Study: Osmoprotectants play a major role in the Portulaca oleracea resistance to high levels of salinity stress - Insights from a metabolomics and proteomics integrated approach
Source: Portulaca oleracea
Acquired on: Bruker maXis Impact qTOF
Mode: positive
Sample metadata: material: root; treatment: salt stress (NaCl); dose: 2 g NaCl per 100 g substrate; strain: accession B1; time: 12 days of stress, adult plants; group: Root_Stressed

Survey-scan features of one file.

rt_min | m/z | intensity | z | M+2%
17.61 | 984.2 | 9.4e2 | - | -
17.61 | 468.4 | 9.0e2 | - | -
17.62 | 339.3 | 1.1e3 | - | -
17.62 | 470.3 | 1.0e3 | - | -
17.63 | 852.8 | 1.6e3 | - | -
17.63 | 369.3 | 1.3e3 | - | -
17.63 | 888.8 | 1.2e3 | - | -
17.63 | 505.9 | 9.2e2 | - | -
17.66 | 897.7 | 2.2e3 | - | -
17.66 | 855.7 | 2.1e3 | - | -
17.66 | 927.8 | 1.2e3 | - | -
17.66 | 327.2 | 1.0e3 | - | -
17.66 | 700.8 | 9.4e2 | - | -
17.66 | 923.0 | 8.4e2 | - | -
17.66 | 758.6 | 9.4e2 | - | -
17.66 | 826.8 | 8.6e2 | - | -
17.67 | 855.7 | 1.9e3 | - | -
17.68 | 923.0 | 1.0e3 | - | -
17.68 | 327.1 | 1.0e3 | - | -
17.69 | 591.6 | 1.1e3 | - | -
17.69 | 362.9 | 1.1e3 | - | -
17.70 | 720.2 | 9.6e2 | - | -
17.70 | 810.1 | 9.5e2 | - | -
17.70 | 816.8 | 9.5e2 | - | -
17.70 | 301.1 | 9.3e2 | - | -
17.70 | 874.7 | 9.0e2 | - | -
17.70 | 681.5 | 8.3e2 | - | -
17.71 | 457.3 | 2.5e3 | - | -
17.71 | 307.2 | 2.0e3 | - | -
17.71 | 293.2 | 1.3e3 | - | -
17.71 | 397.4 | 1.2e3 | - | -
17.71 | 888.8 | 9.0e2 | - | -
17.72 | 839.7 | 9.5e2 | - | -
17.72 | 838.6 | 9.0e2 | - | -
17.73 | 294.9 | 2.3e3 | - | -
17.73 | 327.2 | 1.1e3 | - | -
17.73 | 836.8 | 1.0e3 | - | -
17.74 | 815.7 | 2.6e3 | - | -
17.74 | 301.1 | 1.1e3 | - | -
17.75 | 926.2 | 9.5e2 | - | -
17.76 | 914.8 | 1.1e3 | - | -
17.76 | 809.6 | 9.5e2 | - | -
17.76 | 811.8 | 2.2e3 | 1 | -
17.76 | 397.4 | 1.1e3 | - | -
17.76 | 353.3 | 8.6e2 | - | -
17.77 | 361.0 | 1.2e3 | - | -
17.77 | 889.8 | 8.2e2 | - | -
17.78 | 897.1 | 8.4e2 | - | -
17.79 | 824.8 | 1.8e3 | - | -
17.79 | 836.7 | 8.9e2 | - | -
17.80 | 327.1 | 1.2e3 | - | -
17.80 | 293.2 | 1.1e3 | - | -
17.80 | 388.1 | 9.6e2 | - | -
17.80 | 430.9 | 9.4e2 | - | -
17.80 | 833.7 | 8.6e2 | - | -
17.80 | 874.8 | 8.5e2 | - | -
17.81 | 759.2 | 1.4e3 | - | -
17.81 | 816.8 | 1.1e3 | - | -
17.81 | 923.0 | 9.8e2 | - | -
17.81 | 914.8 | 9.4e2 | - | -
17.81 | 479.2 | 8.4e2 | - | -
17.81 | 409.4 | 9.6e2 | - | -
17.82 | 294.9 | 2.4e3 | - | -
17.82 | 307.2 | 2.2e3 | - | -
17.82 | 362.9 | 1.2e3 | - | -
17.82 | 623.0 | 1.1e3 | - | -
17.82 | 868.1 | 1.1e3 | - | -
17.82 | 301.1 | 9.7e2 | - | -
17.83 | 831.7 | 2.6e3 | 1 | -
17.83 | 397.4 | 1.2e3 | - | -
17.83 | 816.8 | 1.1e3 | - | -
17.83 | 926.1 | 9.1e2 | - | -
17.84 | 721.7 | 1.5e3 | - | -
17.84 | 327.2 | 1.2e3 | - | -
17.84 | 458.3 | 9.5e2 | - | -
17.84 | 694.0 | 8.4e2 | - | -
17.84 | 758.6 | 8.2e2 | - | -
17.85 | 722.7 | 1.1e3 | - | -
17.85 | 700.8 | 9.2e2 | - | -
17.85 | 883.8 | 8.8e2 | - | -
17.86 | 751.5 | 1.2e3 | - | -
17.86 | 897.1 | 9.1e2 | - | -
17.86 | 816.9 | 1.2e3 | - | -
17.86 | 378.9 | 9.8e2 | - | -
17.86 | 1013.2 | 8.8e2 | - | -
17.86 | 839.1 | 8.6e2 | - | -
17.87 | 289.2 | 2.0e3 | - | -
17.87 | 397.4 | 1.4e3 | - | -
17.87 | 777.9 | 1.1e3 | - | -
17.88 | 294.9 | 2.6e3 | - | -
17.88 | 307.2 | 2.5e3 | - | -
17.89 | 306.1 | 1.9e3 | - | -
17.89 | 339.3 | 1.2e3 | - | -
17.90 | 874.9 | 9.0e2 | - | -
17.91 | 881.8 | 2.5e3 | - | -
17.91 | 438.4 | 9.1e2 | - | -
17.92 | 839.8 | 9.6e2 | - | -
17.92 | 888.8 | 8.8e2 | - | -
17.93 | 904.8 | 1.1e3 | - | -
17.93 | 926.2 | 1.1e3 | - | -
17.93 | 836.8 | 9.6e2 | - | -
17.93 | 758.6 | 8.4e2 | - | -
17.93 | 829.7 | 8.4e2 | - | -
17.94 | 882.8 | 1.6e3 | - | -
17.94 | 327.1 | 1.2e3 | - | -
17.94 | 301.1 | 8.8e2 | - | -
17.95 | 294.9 | 2.3e3 | - | -
17.95 | 307.2 | 2.0e3 | - | -
17.95 | 960.9 | 1.0e3 | - | -
17.96 | 549.4 | 1.2e3 | - | -
17.96 | 908.8 | 1.2e3 | - | -
17.96 | 1042.2 | 8.2e2 | - | -
17.96 | 923.7 | 2.3e3 | - | -
17.96 | 664.5 | 1.1e3 | - | -
17.97 | 424.9 | 9.6e2 | - | -
17.97 | 954.7 | 8.6e2 | - | -
17.98 | 368.4 | 9.6e2 | - | -
17.98 | 388.2 | 9.3e2 | - | -
17.98 | 896.6 | 9.0e2 | - | -
17.99 | 293.2 | 1.3e3 | - | -
17.99 | 406.3 | 9.0e2 | - | -
18.00 | 327.2 | 1.3e3 | - | -
18.00 | 778.2 | 1.2e3 | - | -
18.00 | 700.5 | 9.5e2 | - | -
18.01 | 903.8 | 2.5e3 | - | -
18.01 | 307.2 | 2.2e3 | - | -
18.01 | 301.1 | 1.1e3 | - | -
18.01 | 924.7 | 1.8e3 | - | -
18.01 | 470.3 | 9.3e2 | - | -
18.02 | 356.9 | 1.3e3 | - | -
18.02 | 720.2 | 8.5e2 | - | -
18.03 | 1013.2 | 9.9e2 | - | -
18.03 | 816.9 | 8.2e2 | - | -
18.04 | 907.8 | 1.1e3 | - | -
18.04 | 486.3 | 1.0e3 | - | -
18.06 | 285.0 | 1.6e3 | - | -
18.06 | 397.4 | 1.1e3 | - | -
18.06 | 864.8 | 9.6e2 | - | -
18.07 | 327.0 | 1.1e3 | - | -
18.07 | 424.9 | 1.0e3 | - | -
18.07 | 681.5 | 9.4e2 | - | -
18.07 | 839.1 | 8.6e2 | - | -
18.08 | 310.9 | 2.0e3 | - | -
18.08 | 362.9 | 1.6e3 | - | -
18.08 | 838.8 | 1.4e3 | 1 | -
18.08 | 369.4 | 1.1e3 | - | -
18.08 | 960.0 | 9.5e2 | - | -
18.09 | 289.2 | 2.3e3 | - | -
18.09 | 316.9 | 1.3e3 | - | -
18.09 | 433.3 | 8.9e2 | - | -
18.10 | 327.2 | 1.1e3 | - | -
18.10 | 301.1 | 8.8e2 | - | -
18.11 | 897.7 | 1.0e3 | - | -
18.11 | 897.1 | 1.0e3 | - | -
18.12 | 362.9 | 1.5e3 | - | -
18.12 | 461.4 | 1.3e3 | - | -
18.12 | 436.9 | 9.3e2 | - | -
18.12 | 838.7 | 9.0e2 | - | -
18.12 | 344.2 | 8.3e2 | - | -
18.13 | 923.0 | 9.9e2 | - | -
18.13 | 758.9 | 9.0e2 | - | -
18.13 | 885.7 | 8.4e2 | - | -
18.14 | 307.2 | 2.1e3 | - | -
18.14 | 378.9 | 1.3e3 | - | -
18.14 | 293.2 | 9.5e2 | - | -
18.15 | 430.9 | 1.1e3 | - | -
18.16 | 327.2 | 1.1e3 | - | -
18.17 | 397.4 | 1.0e3 | - | -
18.17 | 293.2 | 9.4e2 | - | -
18.17 | 759.2 | 8.7e2 | - | -
18.18 | 430.9 | 1.1e3 | - | -
18.18 | 720.2 | 8.5e2 | - | -
18.20 | 285.0 | 1.3e3 | - | -
18.20 | 327.1 | 1.3e3 | - | -
18.21 | 486.3 | 8.8e2 | - | -
18.24 | 295.0 | 1.9e3 | - | -
18.25 | 300.9 | 2.3e3 | - | -
18.25 | 323.1 | 2.1e3 | - | -
18.26 | 368.9 | 9.0e2 | - | -
18.27 | 384.9 | 1.1e3 | - | -
18.29 | 323.1 | 2.0e3 | - | -
18.30 | 297.9 | 1.0e3 | - | -
18.30 | 928.8 | 9.0e2 | - | -
18.32 | 323.1 | 2.5e3 | - | -
18.36 | 368.9 | 9.3e2 | - | -
18.39 | 371.3 | 2.5e3 | - | -
18.39 | 294.9 | 1.9e3 | - | -
18.39 | 307.2 | 1.7e3 | - | -
18.39 | 513.8 | 1.4e3 | - | -
18.39 | 523.9 | 1.0e3 | - | -
18.40 | 327.2 | 1.8e3 | - | -
18.40 | 509.8 | 8.2e2 | - | -
18.41 | 426.8 | 1.0e3 | - | -
18.42 | 323.1 | 2.0e3 | - | -
18.44 | 306.9 | 2.1e3 | - | -
18.44 | 300.9 | 1.8e3 | - | -
18.44 | 382.8 | 9.3e2 | - | -
18.50 | 294.9 | 1.5e3 | - | -
18.51 | 404.8 | 1.1e3 | - | -
18.53 | 307.1 | 1.4e3 | - | -
18.53 | 531.9 | 1.0e3 | - | -
18.53 | 523.9 | 9.3e2 | - | -
18.54 | 513.8 | 1.1e3 | - | -
18.54 | 471.9 | 1.1e3 | - | -
18.54 | 293.2 | 1.0e3 | - | -
18.54 | 378.9 | 9.4e2 | - | -
18.54 | 371.2 | 9.0e2 | - | -
18.57 | 327.2 | 2.1e3 | - | -
18.58 | 323.1 | 2.0e3 | - | -
18.60 | 294.9 | 1.3e3 | - | -
18.60 | 509.8 | 8.6e2 | - | -
18.64 | 495.8 | 9.0e2 | - | -
18.65 | 301.1 | 1.4e3 | - | -
18.65 | 368.9 | 8.5e2 | - | -
18.67 | 371.3 | 2.3e3 | - | -
18.69 | 294.9 | 1.7e3 | - | -
18.69 | 327.2 | 1.6e3 | - | -
18.70 | 356.9 | 1.0e3 | - | -
18.70 | 506.9 | 9.2e2 | - | -
18.75 | 323.1 | 2.1e3 | - | -
18.77 | 301.1 | 1.5e3 | - | -
18.79 | 495.8 | 1.2e3 | - | -
18.79 | 293.2 | 1.0e3 | - | -
18.80 | 301.1 | 1.6e3 | - | -
18.80 | 513.8 | 1.1e3 | - | -
18.80 | 523.9 | 1.0e3 | - | -
18.81 | 310.9 | 1.3e3 | - | -
18.81 | 285.0 | 1.3e3 | - | -
18.81 | 492.8 | 8.9e2 | - | -
18.83 | 322.9 | 1.0e3 | - | -
18.83 | 531.9 | 9.7e2 | - | -
18.84 | 323.1 | 2.0e3 | - | -
18.84 | 371.3 | 1.9e3 | - | -
18.85 | 307.2 | 1.8e3 | - | -
18.85 | 327.2 | 1.4e3 | - | -
18.85 | 368.9 | 8.6e2 | - | -
18.87 | 293.2 | 1.1e3 | - | -
18.87 | 306.1 | 9.5e2 | - | -
18.89 | 490.9 | 8.7e2 | - | -
18.91 | 310.9 | 1.4e3 | - | -
18.91 | 323.1 | 1.4e3 | - | -
18.92 | 473.8 | 1.1e3 | - | -
18.92 | 438.4 | 9.3e2 | - | -
18.93 | 453.8 | 2.4e3 | - | -
18.93 | 485.8 | 2.1e3 | - | -
18.93 | 471.9 | 1.6e3 | - | -
18.93 | 373.9 | 9.2e2 | - | -
18.95 | 289.2 | 8.8e2 | - | -
18.95 | 323.1 | 1.6e3 | - | -
18.95 | 301.1 | 1.6e3 | - | -
18.95 | 509.8 | 1.1e3 | - | -
18.98 | 327.2 | 1.3e3 | - | -
18.98 | 492.8 | 1.0e3 | - | -
18.98 | 430.9 | 9.6e2 | - | -
18.98 | 300.2 | 8.9e2 | - | -
19.00 | 477.8 | 9.6e2 | - | -
19.00 | 499.8 | 8.4e2 | - | -
19.00 | 432.3 | 8.5e2 | - | -
19.01 | 323.1 | 2.0e3 | - | -
19.01 | 301.1 | 1.7e3 | - | -
19.02 | 336.9 | 9.4e2 | - | -
19.03 | 523.9 | 1.3e3 | - | -
19.03 | 503.8 | 9.6e2 | - | -
19.03 | 470.8 | 9.1e2 | - | -
19.03 | 923.0 | 8.6e2 | - | -
19.04 | 353.3 | 9.5e2 | - | -
19.04 | 297.2 | 9.1e2 | - | -
19.06 | 323.1 | 1.7e3 | - | -
19.06 | 293.2 | 9.5e2 | - | -
19.06 | 506.8 | 8.3e2 | - | -
19.08 | 306.1 | 9.3e2 | - | -
19.09 | 327.2 | 2.0e3 | - | -
19.10 | 307.2 | 1.8e3 | - | -
19.10 | 285.0 | 1.6e3 | - | -
19.13 | 506.8 | 8.6e2 | - | -
19.14 | 331.0 | 8.4e2 | - | -
19.15 | 469.8 | 8.8e2 | - | -
19.15 | 438.4 | 8.2e2 | - | -
19.17 | 323.1 | 1.7e3 | - | -
19.19 | 345.1 | 1.3e3 | - | -
19.19 | 293.2 | 1.1e3 | - | -
19.19 | 430.9 | 8.3e2 | - | -
19.20 | 301.1 | 1.8e3 | - | -
19.20 | 363.3 | 8.6e2 | - | -
19.22 | 482.4 | 9.3e2 | - | -
19.24 | 301.1 | 1.6e3 | - | -
19.24 | 490.9 | 1.0e3 | - | -
19.27 | 301.1 | 1.9e3 | - | -
19.27 | 368.9 | 1.1e3 | - | -
19.27 | 440.9 | 8.4e2 | - | -
19.28 | 474.8 | 8.2e2 | - | -
19.29 | 323.1 | 2.1e3 | - | -
19.30 | 327.2 | 2.0e3 | - | -
19.34 | 307.1 | 1.7e3 | - | -
19.35 | 285.0 | 1.7e3 | - | -
19.35 | 438.4 | 1.1e3 | - | -
19.36 | 307.2 | 2.1e3 | - | -
19.36 | 441.3 | 1.1e3 | - | -
19.37 | 372.9 | 9.2e2 | - | -
19.38 | 306.1 | 9.9e2 | - | -
19.39 | 327.2 | 1.8e3 | - | -
19.41 | 294.9 | 2.6e3 | - | -
19.41 | 339.3 | 8.8e2 | - | -
19.42 | 371.3 | 2.3e3 | - | -
19.42 | 301.1 | 2.2e3 | - | -
19.44 | 315.2 | 1.2e3 | - | -
19.45 | 299.9 | 1.1e3 | - | -
19.45 | 430.9 | 9.5e2 | - | -
19.46 | 293.2 | 1.3e3 | - | -
19.46 | 306.1 | 9.7e2 | - | -
19.47 | 513.8 | 1.1e3 | - | -
19.48 | 492.8 | 9.9e2 | - | -
19.48 | 485.8 | 8.4e2 | - | -
19.49 | 353.3 | 1.1e3 | - | -
19.49 | 330.2 | 9.3e2 | - | -
19.50 | 323.1 | 2.1e3 | - | -
19.50 | 495.8 | 1.0e3 | - | -
19.52 | 301.1 | 1.6e3 | - | -
19.53 | 468.4 | 9.4e2 | - | -
19.54 | 424.9 | 1.2e3 | - | -
19.54 | 371.3 | 2.1e3 | - | -
19.56 | 307.2 | 2.0e3 | - | -
19.56 | 372.9 | 9.0e2 | - | -
19.57 | 430.9 | 9.6e2 | - | -
19.59 | 397.3 | 9.0e2 | - | -
19.60 | 586.4 | 8.5e2 | - | -
19.61 | 301.1 | 1.7e3 | - | -
19.61 | 378.9 | 8.7e2 | - | -
19.64 | 327.2 | 1.7e3 | - | -
19.64 | 307.2 | 1.6e3 | - | -
19.64 | 440.9 | 9.3e2 | - | -
19.64 | 430.9 | 8.7e2 | - | -
19.65 | 509.8 | 8.7e2 | - | -
19.66 | 468.4 | 1.0e3 | - | -
19.68 | 307.1 | 2.0e3 | - | -
19.69 | 377.3 | 1.2e3 | - | -
19.69 | 490.9 | 9.4e2 | - | -
19.70 | 323.1 | 2.1e3 | - | -
19.70 | 495.8 | 9.4e2 | - | -
19.71 | 289.2 | 1.1e3 | - | -
19.73 | 285.0 | 1.8e3 | - | -
19.73 | 531.9 | 9.6e2 | - | -
19.74 | 301.1 | 1.9e3 | - | -
19.74 | 810.1 | 8.4e2 | - | -
19.74 | 293.1 | 9.1e2 | - | -
19.75 | 371.3 | 2.3e3 | - | -
19.75 | 327.2 | 1.8e3 | - | -
19.76 | 306.1 | 9.1e2 | - | -
19.77 | 323.1 | 1.7e3 | - | -
19.80 | 307.2 | 2.2e3 | - | -
19.80 | 289.2 | 8.9e2 | - | -
19.80 | 430.9 | 8.9e2 | - | -
19.80 | 331.9 | 8.6e2 | - | -
19.81 | 453.8 | 8.5e2 | - | -
19.83 | 523.9 | 1.2e3 | - | -
19.84 | 371.3 | 2.0e3 | - | -
19.84 | 327.2 | 1.9e3 | - | -
19.84 | 415.3 | 8.8e2 | - | -
19.88 | 323.1 | 1.8e3 | - | -
19.88 | 353.3 | 8.2e2 | - | -
19.89 | 438.4 | 1.2e3 | - | -
19.90 | 299.9 | 8.8e2 | - | -
19.93 | 923.0 | 8.7e2 | - | -
19.97 | 323.1 | 1.9e3 | - | -
19.97 | 490.9 | 8.7e2 | - | -
19.99 | 307.2 | 2.1e3 | - | -
19.99 | 327.2 | 1.9e3 | - | -
20.00 | 722.5 | 8.4e2 | - | -
20.03 | 301.1 | 1.3e3 | - | -
20.04 | 896.6 | 9.5e2 | - | -
20.06 | 371.3 | 2.2e3 | - | -
20.06 | 372.3 | 1.0e3 | - | -
20.09 | 458.3 | 9.8e2 | - | -
